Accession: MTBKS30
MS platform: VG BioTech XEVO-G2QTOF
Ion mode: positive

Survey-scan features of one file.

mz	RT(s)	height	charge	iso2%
182.962	452	1.5e2	-	-
184.984	453	4.4e2	-	-
142.122	453	2.3e2	-	-
253.218	453	1.6e2	-	-
110.019	453	3.2e2	-	-
182.983	453	1.6e2	-	-
102.034	453	1.1e2	-	-
142.125	453	2.3e2	-	-
171.147	453	1.9e2	-	-
293.208	453	1.7e2	-	-
186.987	453	1.7e2	-	-
130.051	453	1.2e2	-	-
131.532	454	1.2e2	-	-
113.017	454	1.7e2	-	-
147.931	454	1.6e2	-	-
139.987	454	3.1e2	-	-
223.991	454	1.6e2	-	-
141.985	455	1.3e2	-	-
195.995	455	1.2e2	-	-
156.988	455	1.6e2	-	-
169.978	455	1.5e2	-	-
149.129	455	1.2e2	-	-
158.961	455	3.8e2	-	-
184.988	455	2.6e2	-	-
130.046	455	1.9e2	-	-
113.099	455	1.6e2	-	-
281.243	455	1.4e2	-	-
143.040	455	1.3e2	-	-
186.982	455	1.9e2	-	-
140.995	455	1.3e2	-	-
165.982	455	1.2e2	-	-
182.984	456	1.4e2	-	-
184.978	456	1.3e2	-	-
223.987	456	1.8e2	-	-
141.981	456	1.2e2	-	-
449.105	456	1.2e2	-	-
295.227	456	1.2e2	-	-
153.125	456	2.1e2	-	-
89.506	456	1.2e2	-	-
153.130	457	2.4e2	-	-
